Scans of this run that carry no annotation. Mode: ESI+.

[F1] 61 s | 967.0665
peakList:
  175.1268: 0.07
  210.9622: 0.10
  484.3736: 0.09
  523.1920: 0.08
  556.1271: 0.07
  592.7068: 0.06
  616.7858: 0.06
  646.6257: 0.09
  678.9200: 0.09
  719.1532: 0.06
  748.3741: 0.08
  780.8076: 0.07
  805.5743: 0.07
  922.0085: 1.00
  923.0007: 0.27
  924.0161: 0.15
  944.0073: 0.06
  964.0471: 0.08

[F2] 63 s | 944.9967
peakList:
  96.9221: 0.15
  210.0854: 0.27
  296.1870: 0.17
  383.0676: 0.21
  573.3307: 0.16
  586.9473: 0.18
  614.0143: 0.27
  626.8480: 0.22
  644.4386: 0.19
  656.7231: 0.19
  665.9918: 0.23
  736.1453: 0.22
  738.0073: 0.18
  744.3770: 0.18
  757.5212: 0.27
  789.1335: 0.17
  809.0420: 0.19
  944.9924: 1.00

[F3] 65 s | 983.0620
peakList:
  163.0904: 0.09
  374.0718: 0.09
  503.1099: 0.08
  555.7758: 0.09
  613.0841: 0.10
  670.1643: 0.10
  678.4957: 0.11
  769.9314: 0.09
  810.9095: 0.10
  872.1277: 0.09
  891.7501: 0.08
  920.3503: 0.08
  922.0067: 1.00
  923.0331: 0.15
  944.0015: 0.13
  944.1051: 0.07
  949.4938: 0.07
  966.1287: 0.07

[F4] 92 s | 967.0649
peakList:
  255.1291: 0.12
  294.1514: 0.10
  317.0794: 0.07
  372.8766: 0.07
  404.8964: 0.10
  448.0602: 0.09
  543.0790: 0.10
  605.9184: 0.07
  659.8090: 0.08
  750.6429: 0.08
  764.5676: 0.08
  920.2226: 0.11
  920.3251: 0.07
  922.0074: 1.00
  922.9993: 0.27
  923.1089: 0.09
  923.1736: 0.07
  924.0190: 0.09

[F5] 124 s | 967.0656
peakList:
  249.0601: 0.14
  287.2007: 0.13
  305.0826: 0.10
  306.1739: 0.13
  369.1667: 0.13
  445.0991: 0.10
  651.7158: 0.10
  691.7632: 0.13
  697.4003: 0.09
  724.2104: 0.11
  750.7416: 0.10
  883.0629: 0.10
  921.8160: 0.10
  922.0084: 1.00
  922.2144: 0.09
  923.0197: 0.22
  923.1201: 0.10
  923.9972: 0.11

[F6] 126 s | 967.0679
peakList:
  311.0872: 0.08
  354.2755: 0.09
  491.1783: 0.10
  562.6904: 0.09
  580.2963: 0.10
  621.8960: 0.11
  657.9929: 0.10
  707.1931: 0.10
  724.4991: 0.08
  738.8771: 0.10
  752.9598: 0.11
  897.4335: 0.09
  919.2103: 0.09
  921.9124: 0.08
  922.0127: 1.00
  922.1102: 0.09
  922.2986: 0.11
  923.0214: 0.29

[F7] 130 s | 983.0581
peakList:
  149.0191: 0.14
  191.1149: 0.13
  251.1035: 0.16
  302.1110: 0.13
  337.2701: 0.15
  433.2065: 0.15
  505.1317: 0.15
  528.0092: 0.14
  587.9691: 0.12
  593.1234: 0.16
  609.4521: 0.14
  650.0424: 0.15
  687.4255: 0.14
  795.6361: 0.12
  851.9982: 0.12
  922.0137: 1.00
  923.0087: 0.18
  924.0282: 0.12

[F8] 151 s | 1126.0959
peakList:
  47.9871: 0.08
  118.0667: 0.09
  156.1144: 0.07
  159.0938: 0.08
  171.0679: 0.09
  188.0695: 0.47
  203.0715: 0.08
  205.0967: 1.00
  206.0986: 0.19
  340.1601: 0.07
  463.2080: 0.07
  766.4765: 0.08
  796.0059: 0.07
  806.9854: 0.08
  810.0602: 0.08
  904.4263: 0.08
  922.2685: 0.08
  955.0385: 0.07

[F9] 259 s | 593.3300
peakList:
  126.0226: 0.16
  129.1044: 0.18
  185.1629: 0.17
  223.1054: 0.16
  263.1449: 0.17
  335.2333: 0.15
  337.2533: 0.26
  343.1580: 0.35
  344.1760: 0.42
  460.2451: 0.22
  462.2664: 0.76
  463.2684: 0.15
  468.2399: 0.34
  478.2583: 0.46
  479.2580: 0.16
  480.2763: 0.33
  591.3091: 0.19
  593.3337: 1.00

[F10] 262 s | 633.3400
peakList:
  86.0958: 0.37
  106.0556: 0.16
  129.1012: 0.21
  147.1154: 0.15
  199.1798: 1.00
  212.1031: 0.16
  227.1748: 0.67
  261.1945: 0.21
  298.2126: 0.26
  302.1559: 0.18
  373.1611: 0.16
  520.2739: 0.52
  521.2745: 0.17
  536.2405: 0.51
  538.2295: 0.16
  538.2778: 0.20
  543.2458: 0.17
  553.3369: 0.22

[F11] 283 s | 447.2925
peakList:
  100.9935: 0.13
  126.0933: 0.14
  149.0142: 0.13
  152.1437: 0.13
  156.0796: 0.15
  156.0970: 0.16
  164.1176: 0.15
  187.0992: 0.15
  195.1258: 0.16
  199.1804: 0.13
  218.1334: 0.13
  227.1887: 0.13
  248.1010: 0.13
  267.1716: 0.15
  269.1214: 0.15
  348.2143: 0.15
  351.1620: 0.13
  447.2904: 1.00

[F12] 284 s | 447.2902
peakList:
  85.0255: 0.13
  109.0758: 0.14
  127.0885: 0.15
  130.0661: 0.13
  149.0190: 0.14
  210.1171: 0.13
  211.1433: 0.14
  216.1035: 0.13
  219.1490: 0.14
  227.1775: 0.13
  246.9876: 0.16
  248.1026: 0.16
  252.0839: 0.13
  293.1740: 0.13
  298.1849: 0.14
  340.9892: 0.15
  361.2425: 0.15
  447.2919: 1.00

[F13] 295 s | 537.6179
peakList:
  129.1036: 0.27
  141.1011: 0.22
  143.1134: 0.25
  183.1102: 0.22
  190.1268: 0.15
  201.1236: 1.00
  217.0883: 0.15
  218.0894: 0.16
  229.1190: 0.31
  279.1043: 0.19
  316.7117: 0.19
  362.7176: 0.16
  380.1488: 0.18
  409.2403: 0.16
  442.5070: 0.17
  493.2254: 0.21
  518.2983: 0.46
  519.2864: 0.18

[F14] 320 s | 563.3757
peakList:
  97.0181: 0.11
  118.0948: 0.12
  163.0396: 0.11
  183.1479: 0.13
  184.0744: 0.11
  201.1274: 0.11
  233.1561: 0.14
  253.0760: 0.11
  297.1702: 0.12
  300.0242: 0.11
  335.1669: 0.12
  352.1648: 0.11
  381.1094: 0.12
  442.1600: 0.11
  465.2426: 0.12
  510.1882: 0.12
  542.2779: 0.11
  563.3730: 1.00

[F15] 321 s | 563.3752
peakList:
  95.0894: 0.14
  115.0899: 0.20
  138.0914: 0.13
  141.0763: 0.16
  147.1154: 0.15
  205.1590: 0.13
  215.1284: 0.12
  240.1041: 0.16
  241.1278: 0.12
  244.0567: 0.13
  246.9876: 0.13
  302.1592: 0.13
  312.1224: 0.12
  395.4804: 0.15
  412.1125: 0.14
  421.7440: 0.12
  520.2453: 0.16
  563.3759: 1.00

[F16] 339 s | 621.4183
peakList:
  117.0926: 0.09
  134.0453: 0.08
  189.1633: 0.08
  201.1557: 0.08
  219.1594: 0.10
  317.2003: 0.10
  329.2037: 0.10
  330.1241: 0.09
  337.2118: 0.10
  403.1071: 0.08
  410.3069: 0.08
  461.1699: 0.08
  525.2815: 0.08
  533.0826: 0.08
  556.1463: 0.10
  561.2989: 0.08
  600.4076: 0.08
  621.4186: 1.00

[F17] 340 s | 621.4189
peakList:
  107.0919: 0.13
  110.0684: 0.12
  154.1017: 0.11
  175.1110: 0.11
  176.1279: 0.12
  209.1645: 0.11
  233.0901: 0.11
  262.0948: 0.11
  280.2531: 0.12
  449.1933: 0.12
  455.9891: 0.13
  462.0196: 0.12
  486.3357: 0.11
  509.2772: 0.12
  526.5166: 0.12
  541.2831: 0.15
  557.3373: 0.13
  621.4155: 1.00

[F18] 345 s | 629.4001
peakList:
  91.0529: 0.13
  95.0507: 0.19
  127.0841: 0.15
  129.0706: 0.14
  129.1089: 0.16
  167.0901: 0.13
  175.0927: 0.13
  177.1609: 0.14
  210.0423: 0.14
  242.1816: 0.13
  260.1098: 0.14
  325.1586: 0.14
  497.2981: 0.13
  523.2696: 0.17
  569.3780: 0.17
  581.3938: 0.13
  605.2979: 0.18
  629.4028: 1.00

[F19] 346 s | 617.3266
peakList:
  107.0632: 0.16
  146.0854: 0.13
  147.0359: 0.14
  162.0235: 0.14
  179.0418: 0.13
  202.0840: 0.83
  203.0851: 0.16
  275.1453: 0.13
  313.1518: 1.00
  314.1573: 0.46
  315.1685: 0.37
  325.1546: 0.54
  327.1673: 0.36
  329.2072: 0.13
  337.2044: 0.13
  424.3528: 0.14
  615.3229: 0.19
  617.3282: 0.49

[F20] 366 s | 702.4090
peakList:
  116.0734: 0.13
  169.1365: 0.15
  200.1841: 0.14
  234.1019: 0.16
  250.8735: 0.13
  297.1492: 0.16
  333.1806: 1.00
  333.2445: 0.16
  334.1807: 0.32
  335.1888: 0.16
  337.2007: 0.21
  360.1968: 0.13
  426.3009: 0.12
  474.2625: 0.31
  480.3366: 0.14
  560.3354: 0.12
  592.3006: 0.13
  699.3562: 0.17

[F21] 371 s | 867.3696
peakList:
  201.1020: 0.04
  284.1165: 0.04
  333.2009: 0.04
  346.2437: 0.05
  402.4366: 0.04
  433.8644: 0.04
  437.1928: 0.18
  445.1452: 0.04
  453.1670: 1.00
  454.1708: 0.51
  455.1691: 0.06
  456.1857: 0.06
  522.2013: 0.05
  647.3690: 0.05
  653.1984: 0.04
  714.1723: 0.05
  735.1697: 0.04
  864.9977: 0.04

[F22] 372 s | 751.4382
peakList:
  129.0999: 0.07
  187.1075: 0.08
  210.0538: 0.08
  272.2513: 0.08
  294.1517: 0.07
  337.2236: 0.16
  355.2279: 0.07
  399.0940: 0.07
  437.1919: 1.00
  438.1963: 0.26
  442.3105: 0.07
  451.9740: 0.07
  472.7503: 0.09
  480.7233: 0.07
  491.3681: 0.07
  524.3614: 0.07
  561.3382: 0.07
  565.3675: 0.07

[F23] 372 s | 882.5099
peakList:
  104.1048: 0.10
  119.0869: 0.09
  184.0757: 0.12
  231.0522: 0.10
  275.0925: 0.10
  306.1565: 0.09
  407.2081: 0.11
  437.1902: 0.27
  438.2017: 0.17
  438.2526: 0.09
  450.2993: 0.10
  467.1998: 0.09
  468.3068: 1.00
  468.3778: 0.10
  469.3093: 0.13
  470.3194: 0.14
  490.2948: 0.18
  751.0033: 0.09

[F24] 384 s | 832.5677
peakList:
  89.0570: 0.03
  105.1139: 0.03
  116.0665: 0.03
  171.0809: 0.03
  193.1068: 0.03
  299.2577: 0.38
  299.2964: 0.04
  300.2621: 0.05
  357.2740: 0.05
  422.2680: 0.15
  436.2687: 0.06
  437.1901: 0.19
  438.1934: 0.10
  439.3596: 0.05
  440.2769: 1.00
  441.2790: 0.25
  442.2942: 0.05
  617.3734: 0.03

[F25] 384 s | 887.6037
peakList:
  86.0975: 0.03
  183.1210: 0.03
  184.0708: 0.06
  299.2501: 0.04
  357.2794: 0.04
  413.2708: 0.03
  415.2791: 0.10
  433.2916: 0.03
  467.2773: 0.03
  476.3140: 0.07
  488.7148: 0.03
  493.2920: 0.03
  494.3221: 0.74
  495.3084: 1.00
  496.3114: 0.23
  497.3190: 0.03
  499.2606: 0.04
  504.1182: 0.03

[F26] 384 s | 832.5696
peakList:
  197.0577: 0.08
  298.2297: 0.09
  299.2586: 0.50
  299.2973: 0.17
  300.2618: 0.12
  379.2286: 0.17
  422.2662: 0.09
  437.1931: 0.40
  438.1978: 0.18
  439.8684: 0.12
  440.1561: 0.09
  440.2758: 1.00
  441.2809: 0.29
  457.2211: 0.10
  517.2913: 0.09
  567.7902: 0.11
  578.3256: 0.09
  605.6697: 0.09

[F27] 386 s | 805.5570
peakList:
  177.1688: 0.03
  289.2257: 0.03
  343.1400: 0.03
  381.8083: 0.03
  386.9800: 0.03
  408.2999: 0.03
  413.2648: 1.00
  413.3377: 0.04
  414.2678: 0.30
  415.2787: 0.29
  416.2801: 0.09
  417.2534: 0.03
  433.3015: 0.04
  551.3421: 0.03
  552.2526: 0.03
  684.3748: 0.03
  756.5591: 0.03
  773.4931: 0.05

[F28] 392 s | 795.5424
peakList:
  86.0957: 0.15
  104.1077: 0.17
  173.0863: 0.21
  176.1333: 0.16
  210.7921: 0.19
  236.0709: 0.15
  322.2690: 0.16
  323.6693: 0.24
  440.6610: 0.23
  469.2260: 0.15
  482.3332: 0.20
  530.3279: 0.26
  546.3641: 0.15
  742.8764: 0.17
  789.8104: 0.17
  790.0004: 0.15
  792.5054: 0.15
  795.5454: 1.00

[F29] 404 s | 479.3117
peakList:
  104.1076: 0.18
  184.0812: 0.17
  184.1230: 0.15
  205.1534: 0.16
  231.1459: 0.14
  240.9550: 0.14
  301.2513: 0.15
  302.0074: 0.14
  308.2908: 0.15
  308.3174: 0.13
  314.2720: 0.16
  315.2983: 0.14
  338.2638: 0.18
  374.2141: 0.14
  449.1934: 0.13
  475.1391: 0.15
  477.2910: 0.16
  479.3115: 1.00

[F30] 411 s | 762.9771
peakList:
  103.9413: 0.12
  104.1060: 0.20
  120.0840: 0.10
  297.1011: 0.11
  305.6835: 0.12
  306.2224: 0.11
  398.1968: 0.10
  415.1687: 0.10
  426.1561: 0.10
  478.3244: 0.11
  494.1742: 0.11
  496.3339: 0.22
  513.9755: 0.14
  515.8293: 0.11
  518.3216: 1.00
  519.3237: 0.32
  528.2968: 0.10
  743.0218: 0.10

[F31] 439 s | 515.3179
peakList:
  78.8865: 0.11
  98.9820: 0.11
  155.0073: 0.11
  173.1595: 0.11
  175.0769: 0.11
  179.1456: 0.12
  187.1048: 0.13
  233.1844: 0.12
  255.2311: 0.11
  257.2692: 0.13
  276.1421: 0.14
  311.0665: 0.13
  320.2523: 0.11
  340.2919: 0.13
  390.3387: 0.12
  463.8375: 0.11
  491.3242: 0.14
  515.3177: 1.00

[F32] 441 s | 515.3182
peakList:
  105.1120: 0.11
  106.0884: 0.10
  159.0941: 0.09
  173.0182: 0.09
  203.1765: 0.09
  210.1835: 0.13
  241.1094: 0.10
  245.9485: 0.09
  246.7473: 0.10
  257.2675: 0.11
  343.1806: 0.12
  378.6764: 0.11
  427.2445: 0.10
  433.2190: 0.10
  461.1442: 0.09
  512.3368: 0.11
  513.5433: 0.14
  515.3165: 1.00

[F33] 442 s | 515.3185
peakList:
  144.0479: 0.14
  146.1046: 0.12
  169.1003: 0.14
  176.9440: 0.12
  176.9914: 0.21
  195.0021: 0.14
  230.9706: 0.15
  247.0627: 0.15
  252.0320: 0.13
  258.1259: 0.13
  265.2481: 0.13
  273.0766: 0.12
  373.2610: 0.12
  425.2438: 0.14
  433.7363: 0.15
  455.1831: 0.12
  513.3001: 0.12
  515.3201: 1.00

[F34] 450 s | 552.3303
peakList:
  86.0699: 0.09
  95.0837: 0.09
  124.9994: 0.08
  133.9717: 0.09
  184.0719: 1.00
  185.0359: 0.10
  185.0762: 0.15
  186.0779: 0.08
  210.9364: 0.09
  226.9403: 0.11
  234.0381: 0.09
  258.0029: 0.09
  267.1490: 0.08
  367.3230: 0.22
  411.2188: 0.11
  443.3649: 0.09
  451.3617: 0.09
  490.2812: 0.14

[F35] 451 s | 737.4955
peakList:
  124.0792: 0.12
  179.1216: 0.12
  184.0734: 0.13
  215.1055: 0.17
  277.1306: 0.13
  408.1314: 0.14
  413.2273: 0.12
  443.7417: 0.11
  495.3022: 0.12
  529.9612: 0.11
  543.3387: 0.12
  547.3681: 0.11
  612.4102: 0.11
  617.2159: 0.11
  710.8989: 0.14
  735.4432: 0.33
  735.5045: 0.12
  737.5029: 1.00

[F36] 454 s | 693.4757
peakList:
  160.0835: 0.08
  161.0987: 0.08
  195.0066: 0.08
  237.1196: 0.08
  239.1227: 0.08
  277.1472: 0.08
  290.0952: 0.07
  324.2739: 0.07
  342.2276: 0.10
  349.2725: 0.07
  370.2219: 0.08
  381.0088: 0.08
  394.2719: 0.10
  437.1503: 0.08
  637.2434: 0.07
  661.1484: 0.07
  684.2087: 0.10
  693.4734: 1.00

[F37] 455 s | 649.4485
peakList:
  124.0748: 0.10
  231.2095: 0.09
  291.1934: 0.08
  293.0518: 0.11
  333.2050: 0.08
  346.2738: 0.10
  355.1146: 0.09
  390.7356: 0.08
  450.3700: 0.08
  486.1346: 0.12
  503.4983: 0.11
  520.1734: 0.08
  550.4142: 0.08
  587.1794: 0.09
  595.3141: 0.10
  641.2594: 0.09
  647.2333: 0.09
  649.4481: 1.00

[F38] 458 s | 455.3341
peakList:
  47.0636: 0.13
  94.0110: 0.14
  95.0877: 0.19
  109.1030: 0.13
  115.0374: 0.29
  119.0886: 0.14
  122.1186: 0.13
  135.1203: 0.14
  159.1168: 0.15
  161.1342: 0.14
  175.1402: 0.15
  199.1563: 0.14
  201.1671: 0.13
  203.1852: 0.13
  205.1632: 0.22
  321.2065: 0.14
  378.2591: 0.13
  455.3338: 1.00

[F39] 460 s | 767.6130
peakList:
  53.9712: 0.05
  123.0694: 0.05
  288.1316: 0.05
  294.3238: 0.07
  295.3345: 0.06
  313.3250: 0.06
  321.2447: 0.08
  323.2539: 1.00
  324.2592: 0.23
  325.2435: 0.11
  328.6667: 0.05
  448.3179: 0.04
  465.3103: 0.07
  466.3250: 0.16
  467.3495: 0.37
  468.3537: 0.09
  569.2883: 0.05
  615.4297: 0.06

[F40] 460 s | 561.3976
peakList:
  126.0577: 0.08
  140.0678: 0.08
  192.1332: 0.08
  195.0011: 0.09
  219.1844: 0.10
  239.0582: 0.09
  254.1494: 0.08
  265.0382: 0.09
  280.9094: 0.09
  283.1962: 0.08
  304.1289: 0.08
  379.2107: 0.08
  397.2697: 0.08
  410.3111: 0.10
  433.2317: 0.09
  439.2102: 0.10
  539.2876: 0.08
  561.3930: 1.00

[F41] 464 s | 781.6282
peakList:
  129.1134: 0.07
  160.0784: 0.09
  211.0951: 0.07
  319.2188: 0.12
  321.2406: 0.70
  322.2426: 0.25
  323.2539: 1.00
  323.3015: 0.09
  323.3365: 0.09
  324.2560: 0.44
  327.2228: 0.07
  370.0381: 0.07
  441.3703: 0.09
  455.2423: 0.07
  479.3061: 0.13
  481.3658: 0.17
  610.4928: 0.07
  679.5159: 0.08

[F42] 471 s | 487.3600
peakList:
  93.0669: 0.10
  95.0875: 0.14
  115.9702: 0.10
  139.0978: 0.15
  161.1139: 0.11
  172.1122: 0.15
  189.1633: 0.10
  228.1277: 0.16
  295.9786: 0.14
  298.3224: 0.12
  305.2738: 0.12
  313.8564: 0.10
  355.1856: 0.10
  371.1683: 0.11
  421.0711: 0.11
  441.0950: 0.12
  478.3728: 0.12
  487.3605: 1.00

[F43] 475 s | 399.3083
peakList:
  95.0798: 0.09
  123.1179: 0.12
  129.0842: 0.12
  133.0989: 0.09
  143.0097: 0.12
  157.1271: 0.11
  171.0291: 0.10
  185.0604: 0.09
  202.1212: 0.09
  205.1963: 0.11
  256.2167: 0.10
  303.3010: 0.11
  322.2084: 0.12
  326.2100: 0.09
  343.2546: 0.10
  347.0843: 0.11
  353.2554: 0.10
  399.3047: 1.00

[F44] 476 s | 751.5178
peakList:
  181.1307: 0.08
  184.0742: 0.10
  201.1276: 0.08
  279.1996: 0.09
  290.2140: 0.10
  291.2310: 0.09
  306.2751: 0.08
  333.9856: 0.12
  387.2934: 0.08
  391.2781: 0.08
  412.2260: 0.08
  435.1827: 0.08
  453.2940: 0.09
  483.2489: 0.10
  556.1748: 0.08
  565.2357: 0.09
  600.2960: 0.08
  751.5164: 1.00

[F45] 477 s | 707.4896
peakList:
  114.0730: 0.04
  127.1067: 0.04
  128.0924: 0.05
  164.9286: 0.04
  184.0736: 0.04
  244.0353: 0.04
  247.0990: 0.04
  252.1664: 0.05
  265.1678: 0.10
  352.1952: 0.04
  369.2475: 0.04
  451.9830: 0.04
  479.3459: 0.08
  519.2219: 0.04
  649.4099: 0.04
  650.6667: 0.04
  702.5371: 0.04
  707.4903: 1.00

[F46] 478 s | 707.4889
peakList:
  131.0770: 0.08
  151.0913: 0.07
  184.0723: 0.13
  191.1452: 0.09
  221.1357: 0.07
  243.1881: 0.07
  266.0779: 0.07
  279.1629: 0.08
  325.2734: 0.07
  362.1539: 0.07
  366.2205: 0.07
  459.1402: 0.06
  465.2553: 0.08
  468.3578: 0.07
  479.2776: 0.07
  591.3918: 0.08
  665.9720: 0.08
  707.4879: 1.00

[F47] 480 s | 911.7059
peakList:
  295.1243: 0.08
  296.1942: 0.09
  337.1899: 0.09
  340.2924: 0.09
  373.3342: 0.09
  380.3882: 0.09
  427.1215: 0.09
  437.2210: 0.12
  448.3093: 0.13
  459.3958: 0.11
  464.0902: 0.10
  467.3463: 1.00
  468.3482: 0.62
  496.1122: 0.09
  539.3982: 0.11
  558.2767: 0.10
  632.3853: 0.09
  847.4500: 0.09

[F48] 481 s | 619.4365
peakList:
  89.0590: 0.06
  184.0746: 0.07
  196.0128: 0.07
  242.2870: 0.07
  264.9055: 0.07
  288.0664: 0.06
  289.2563: 0.08
  295.2030: 0.06
  316.2912: 0.06
  320.0888: 0.06
  323.2359: 0.06
  426.3414: 0.06
  448.2706: 0.07
  457.1831: 0.06
  473.2997: 0.07
  487.4502: 0.06
  606.2673: 0.09
  619.4373: 1.00

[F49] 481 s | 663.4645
peakList:
  139.0345: 0.10
  163.1083: 0.10
  174.0947: 0.11
  216.0658: 0.12
  309.1798: 0.12
  358.1816: 0.09
  361.2883: 0.11
  411.1853: 0.09
  413.1628: 0.10
  453.3701: 0.11
  461.7252: 0.11
  468.3610: 0.09
  469.0711: 0.10
  551.3892: 0.10
  563.1581: 0.10
  581.0491: 0.09
  645.4543: 0.10
  663.4637: 1.00

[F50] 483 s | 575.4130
peakList:
  86.0957: 0.07
  87.0427: 0.06
  95.0837: 0.08
  140.0701: 0.07
  144.0098: 0.07
  199.0580: 0.06
  225.2128: 0.08
  294.8785: 0.06
  295.1312: 0.07
  319.0440: 0.08
  395.3266: 0.07
  421.2996: 0.07
  434.8758: 0.07
  474.5113: 0.06
  492.4485: 0.06
  517.2545: 0.06
  573.2400: 0.08
  575.4093: 1.00

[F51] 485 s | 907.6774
peakList:
  87.0455: 0.03
  124.0792: 0.03
  132.1031: 0.03
  170.0401: 0.02
  203.1257: 0.03
  335.3165: 0.03
  349.6703: 0.03
  357.2380: 0.03
  369.3772: 0.03
  464.3002: 0.03
  465.3330: 1.00
  466.3365: 0.38
  466.4036: 0.05
  467.3442: 0.12
  468.3462: 0.06
  483.3418: 0.05
  595.2888: 0.03
  725.5010: 0.02

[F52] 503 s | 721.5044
peakList:
  133.0897: 0.13
  134.0891: 0.17
  135.9647: 0.13
  174.1051: 0.12
  179.1217: 0.13
  185.0792: 0.18
  213.0782: 0.15
  257.2198: 0.14
  331.6935: 0.16
  355.1707: 0.14
  356.0928: 0.12
  391.1835: 0.16
  401.1180: 0.12
  457.2722: 0.13
  602.8602: 0.13
  641.1937: 0.13
  662.9898: 0.21
  721.5052: 1.00

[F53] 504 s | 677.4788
peakList:
  122.0571: 0.08
  132.1009: 0.12
  163.0753: 0.08
  164.9291: 0.07
  184.0724: 0.09
  211.0838: 0.08
  220.8725: 0.07
  245.9955: 0.08
  262.0178: 0.07
  327.2180: 0.08
  373.2069: 0.18
  373.2959: 0.10
  395.2911: 0.08
  432.1607: 0.08
  538.3832: 0.09
  619.2178: 0.09
  659.1823: 0.09
  677.4788: 1.00

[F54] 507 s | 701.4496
peakList:
  184.0737: 0.27
  185.0735: 0.11
  193.0986: 0.04
  277.0875: 0.04
  318.1248: 0.04
  327.2264: 0.04
  349.2686: 0.04
  364.4422: 0.04
  371.2582: 0.05
  372.2574: 0.05
  373.2101: 1.00
  374.2113: 0.30
  375.0412: 0.05
  375.2216: 0.05
  378.3476: 0.06
  422.3445: 0.05
  431.2517: 0.04
  681.0714: 0.04

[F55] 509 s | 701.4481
peakList:
  129.0547: 0.10
  151.0863: 0.15
  184.0734: 1.00
  185.0759: 0.09
  251.0530: 0.12
  268.9909: 0.10
  339.3137: 0.10
  353.2549: 0.11
  363.2800: 0.11
  371.1756: 0.11
  371.2167: 0.09
  371.2467: 0.10
  373.2104: 0.84
  373.2724: 0.14
  374.2176: 0.10
  375.3183: 0.10
  437.2081: 0.10
  668.9655: 0.10

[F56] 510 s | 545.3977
peakList:
  62.0559: 0.11
  85.1007: 0.08
  85.1172: 0.10
  95.0855: 0.07
  119.0906: 0.07
  155.0087: 0.09
  185.9048: 0.07
  233.0446: 0.09
  233.1751: 0.07
  241.0907: 0.07
  243.1756: 0.08
  246.1044: 0.08
  247.1439: 0.07
  260.1129: 0.08
  311.2732: 0.08
  475.2993: 0.07
  538.3134: 0.07
  545.4025: 1.00

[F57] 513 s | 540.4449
peakList:
  89.0581: 0.10
  177.1107: 0.08
  422.2476: 0.08
  436.2768: 0.07
  437.2701: 0.13
  438.2703: 0.11
  449.2267: 0.07
  464.2563: 0.07
  465.3089: 0.06
  509.2894: 0.34
  510.2899: 0.30
  510.3666: 0.06
  521.2551: 0.06
  523.2679: 0.10
  537.2867: 1.00
  537.3898: 0.07
  538.2879: 0.37
  538.3973: 0.10

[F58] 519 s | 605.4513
peakList:
  152.8778: 0.06
  184.0745: 0.04
  221.1266: 0.04
  279.1230: 0.04
  323.1759: 0.04
  325.2105: 1.00
  326.2146: 0.36
  327.2213: 0.13
  330.2071: 0.04
  360.2800: 0.04
  375.2262: 0.05
  432.8922: 0.05
  455.3486: 0.05
  545.3979: 0.04
  566.0626: 0.05
  603.3266: 0.05
  603.4257: 0.07
  603.4568: 0.10

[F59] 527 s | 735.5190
peakList:
  104.1158: 0.12
  184.0730: 0.42
  193.1208: 0.13
  242.2838: 0.14
  330.1205: 0.12
  341.2098: 0.14
  373.2075: 0.12
  395.0026: 0.21
  453.2303: 0.15
  508.0491: 0.12
  530.8499: 0.13
  538.4015: 0.16
  588.3937: 0.16
  623.3450: 0.11
  648.9030: 0.12
  664.2291: 0.12
  664.5980: 0.11
  735.5217: 1.00

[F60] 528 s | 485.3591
peakList:
  101.0615: 0.14
  127.0718: 0.14
  134.0223: 0.14
  159.1155: 0.15
  161.1315: 0.15
  190.9830: 0.12
  193.1566: 0.11
  215.1812: 0.11
  249.1637: 0.13
  269.2193: 0.11
  319.0971: 0.21
  359.2506: 0.12
  375.2762: 0.11
  386.3586: 0.11
  427.2816: 0.11
  449.3367: 0.11
  469.3377: 0.11
  485.3578: 1.00

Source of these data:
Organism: Mus musculus
Acquired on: maXis
Preparation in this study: Tissue and swab extracts in ethanol-water (9:1) or methanol-water (1:1) with sulfa drug internal standards; reverse phase C18 LC-MS, ESI positive, maXis impact HD QTOF.
Method: extraction methanol-water (1:1); C18 positive ESI
Sex: female
Health: healthy
Extract: methanol-water (1:1)
Genotype: specific pathogen free
Dataset: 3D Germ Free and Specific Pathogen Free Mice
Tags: mouse
Repository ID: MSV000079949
